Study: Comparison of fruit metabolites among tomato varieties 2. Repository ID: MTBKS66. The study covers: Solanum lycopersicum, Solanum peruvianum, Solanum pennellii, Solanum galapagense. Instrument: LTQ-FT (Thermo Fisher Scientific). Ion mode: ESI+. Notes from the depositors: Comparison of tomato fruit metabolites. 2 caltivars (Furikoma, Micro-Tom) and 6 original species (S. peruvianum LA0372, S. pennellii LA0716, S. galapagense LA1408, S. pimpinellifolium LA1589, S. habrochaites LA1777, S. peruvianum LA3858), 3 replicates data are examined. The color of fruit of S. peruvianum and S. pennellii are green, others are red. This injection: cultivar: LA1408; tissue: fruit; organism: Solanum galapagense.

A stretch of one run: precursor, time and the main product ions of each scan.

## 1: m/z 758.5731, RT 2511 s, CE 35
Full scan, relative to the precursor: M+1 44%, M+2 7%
367.403 Th / 53
478.380 Th / 864
496.302 Th / 1000
498.443 Th / 120
502.417 Th / 842
520.675 Th / 88
561.430 Th / 71
593.198 Th / 104
647.295 Th / 224
660.512 Th / 41

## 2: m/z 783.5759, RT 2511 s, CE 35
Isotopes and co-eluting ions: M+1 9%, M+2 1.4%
502.227 Th / 680
503.285 Th / 887
504.299 Th / 302
520.178 Th / 416
521.374 Th / 1000
523.448 Th / 271
554.753 Th / 885
629.407 Th / 100
671.201 Th / 207
710.370 Th / 112

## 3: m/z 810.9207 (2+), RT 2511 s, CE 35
666.036 Th / 199
679.760 Th / 497
680.453 Th / 480
722.344 Th / 159
736.291 Th / 1000
737.039 Th / 913
787.848 Th / 217
788.513 Th / 169
1164.504 Th / 330
1165.503 Th / 175

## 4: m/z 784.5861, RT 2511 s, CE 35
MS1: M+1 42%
457.348 Th / 307
496.301 Th / 279
502.455 Th / 1000
503.267 Th / 313
504.395 Th / 655
520.525 Th / 300
522.350 Th / 223
553.217 Th / 241
578.175 Th / 159
767.146 Th / 148

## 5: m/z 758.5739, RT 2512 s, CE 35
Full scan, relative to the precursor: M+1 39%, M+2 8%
264.256 Th / 136
478.575 Th / 941
496.300 Th / 972
502.475 Th / 1000
516.481 Th / 54
520.289 Th / 182
573.594 Th / 301
575.562 Th / 203
701.540 Th / 111
705.511 Th / 90

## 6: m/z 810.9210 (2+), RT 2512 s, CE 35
679.803 Th / 262
680.462 Th / 260
722.333 Th / 92
736.528 Th / 1000
737.378 Th / 77
788.151 Th / 204
793.208 Th / 78
1164.515 Th / 187
1165.532 Th / 96
1221.490 Th / 71

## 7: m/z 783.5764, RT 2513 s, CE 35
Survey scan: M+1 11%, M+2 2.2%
502.694 Th / 667
503.568 Th / 1000
520.290 Th / 548
521.208 Th / 401
553.452 Th / 296
598.635 Th / 268
627.819 Th / 219
723.065 Th / 218
747.730 Th / 248
765.665 Th / 280

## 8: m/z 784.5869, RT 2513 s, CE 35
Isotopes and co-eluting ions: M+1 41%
387.412 Th / 173
448.504 Th / 302
502.290 Th / 1000
503.463 Th / 606
504.524 Th / 610
520.414 Th / 627
522.133 Th / 498
554.897 Th / 350
599.459 Th / 168
681.382 Th / 341

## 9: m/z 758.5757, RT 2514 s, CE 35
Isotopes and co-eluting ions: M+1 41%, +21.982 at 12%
422.255 Th / 116
478.273 Th / 182
496.218 Th / 309
501.879 Th / 95
502.513 Th / 1000
525.745 Th / 50
541.058 Th / 112
572.853 Th / 83
575.500 Th / 234
740.610 Th / 136

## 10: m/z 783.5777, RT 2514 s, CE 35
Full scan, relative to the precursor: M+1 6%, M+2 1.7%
502.298 Th / 1000
503.391 Th / 763
520.450 Th / 559
558.486 Th / 724
559.153 Th / 882
600.478 Th / 254
686.324 Th / 250
708.017 Th / 282
708.915 Th / 179
724.208 Th / 241

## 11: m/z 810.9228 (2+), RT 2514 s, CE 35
666.099 Th / 208
680.055 Th / 733
722.523 Th / 219
736.346 Th / 1000
736.992 Th / 764
788.078 Th / 251
793.164 Th / 122
1065.399 Th / 124
1164.490 Th / 276
1165.506 Th / 131

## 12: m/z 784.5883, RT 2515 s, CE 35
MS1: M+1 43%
498.160 Th / 418
500.300 Th / 382
502.490 Th / 664
521.287 Th / 529
522.498 Th / 392
553.194 Th / 854
555.427 Th / 1000
632.270 Th / 428
766.483 Th / 537
769.862 Th / 430

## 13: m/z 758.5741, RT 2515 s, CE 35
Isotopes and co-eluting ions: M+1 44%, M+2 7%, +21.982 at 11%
340.890 Th / 97
478.671 Th / 112
496.417 Th / 1000
502.419 Th / 915
520.301 Th / 142
560.769 Th / 212
570.870 Th / 751
575.261 Th / 207
653.513 Th / 170
705.477 Th / 291

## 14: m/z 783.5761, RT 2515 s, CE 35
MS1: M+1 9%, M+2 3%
502.375 Th / 546
503.471 Th / 1000
520.282 Th / 196
521.370 Th / 365
558.569 Th / 106
574.102 Th / 117
599.329 Th / 281
600.325 Th / 116
748.381 Th / 141
764.939 Th / 126

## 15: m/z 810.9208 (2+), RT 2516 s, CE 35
666.054 Th / 227
680.138 Th / 943
722.639 Th / 192
736.310 Th / 1000
736.952 Th / 880
788.092 Th / 352
1065.381 Th / 132
1164.522 Th / 297
1165.545 Th / 149
1221.469 Th / 126

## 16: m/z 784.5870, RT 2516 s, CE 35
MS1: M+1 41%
394.349 Th / 175
500.478 Th / 364
502.286 Th / 275
503.528 Th / 578
504.301 Th / 1000
520.317 Th / 334
559.430 Th / 296
618.461 Th / 191
635.976 Th / 311
751.987 Th / 397

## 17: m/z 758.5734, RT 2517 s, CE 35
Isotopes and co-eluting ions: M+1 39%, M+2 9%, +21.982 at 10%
277.325 Th / 70
305.838 Th / 130
328.381 Th / 122
477.310 Th / 84
496.394 Th / 469
502.547 Th / 1000
553.611 Th / 122
573.828 Th / 114
574.930 Th / 91
575.691 Th / 133

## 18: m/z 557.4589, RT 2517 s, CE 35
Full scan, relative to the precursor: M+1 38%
387.416 Th / 77
401.438 Th / 83
415.483 Th / 137
451.299 Th / 83
459.445 Th / 70
473.384 Th / 78
487.419 Th / 78
503.454 Th / 154
521.371 Th / 1000
539.363 Th / 962

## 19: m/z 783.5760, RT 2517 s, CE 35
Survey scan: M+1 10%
502.312 Th / 547
503.545 Th / 1000
520.487 Th / 339
521.468 Th / 841
559.177 Th / 201
565.216 Th / 156
642.685 Th / 204
646.013 Th / 151
707.159 Th / 55
765.355 Th / 136

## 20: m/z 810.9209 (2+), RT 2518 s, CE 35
666.024 Th / 153
680.037 Th / 496
722.613 Th / 135
736.559 Th / 1000
737.429 Th / 101
788.085 Th / 181
793.174 Th / 101
1164.541 Th / 175
1165.534 Th / 99
1221.512 Th / 72

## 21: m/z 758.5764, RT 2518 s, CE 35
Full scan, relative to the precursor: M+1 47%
281.241 Th / 100
478.393 Th / 299
496.213 Th / 1000
496.927 Th / 82
502.370 Th / 943
551.388 Th / 39
575.651 Th / 86
617.719 Th / 88

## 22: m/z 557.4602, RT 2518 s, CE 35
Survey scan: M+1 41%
387.425 Th / 80
395.338 Th / 73
401.353 Th / 83
415.357 Th / 150
423.422 Th / 112
451.502 Th / 71
487.367 Th / 110
503.380 Th / 189
521.428 Th / 972
539.318 Th / 1000

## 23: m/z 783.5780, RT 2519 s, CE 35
492.190 Th / 110
502.216 Th / 277
503.398 Th / 531
520.513 Th / 1000
541.403 Th / 111
598.286 Th / 487
599.050 Th / 103
600.396 Th / 225
753.682 Th / 184
765.565 Th / 104

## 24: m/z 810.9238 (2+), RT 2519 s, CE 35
666.029 Th / 142
679.974 Th / 461
722.588 Th / 141
736.536 Th / 1000
737.392 Th / 120
788.010 Th / 189
1065.379 Th / 74
1164.538 Th / 162
1165.500 Th / 106
1221.538 Th / 93

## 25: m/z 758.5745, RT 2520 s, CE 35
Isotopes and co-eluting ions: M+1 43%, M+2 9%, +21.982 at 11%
419.382 Th / 64
478.514 Th / 275
496.257 Th / 1000
502.305 Th / 985
520.116 Th / 88
573.455 Th / 127
578.448 Th / 115
646.574 Th / 287
697.274 Th / 178
705.284 Th / 158

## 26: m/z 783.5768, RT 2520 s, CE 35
466.695 Th / 139
502.502 Th / 1000
503.301 Th / 423
520.380 Th / 371
521.271 Th / 779
555.310 Th / 399
600.768 Th / 355
695.248 Th / 205
722.725 Th / 318
723.467 Th / 339

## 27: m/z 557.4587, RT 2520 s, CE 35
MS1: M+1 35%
387.349 Th / 95
409.348 Th / 105
415.446 Th / 126
423.323 Th / 104
433.306 Th / 72
473.475 Th / 81
487.452 Th / 130
503.416 Th / 154
521.431 Th / 925
539.308 Th / 1000

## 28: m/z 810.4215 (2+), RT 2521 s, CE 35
666.084 Th / 143
679.741 Th / 263
680.509 Th / 232
722.543 Th / 130
736.521 Th / 1000
737.421 Th / 83
787.754 Th / 90
788.586 Th / 86
1164.516 Th / 151
1165.539 Th / 115

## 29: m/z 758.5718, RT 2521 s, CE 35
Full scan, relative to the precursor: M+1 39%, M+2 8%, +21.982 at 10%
478.180 Th / 444
496.358 Th / 901
502.521 Th / 1000
520.575 Th / 395
573.312 Th / 277
575.487 Th / 246
659.574 Th / 79

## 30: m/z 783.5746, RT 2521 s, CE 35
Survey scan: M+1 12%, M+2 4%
478.475 Th / 73
502.651 Th / 472
503.591 Th / 493
506.822 Th / 104
517.805 Th / 71
521.212 Th / 1000
554.812 Th / 147
670.610 Th / 81
743.017 Th / 73
763.672 Th / 61
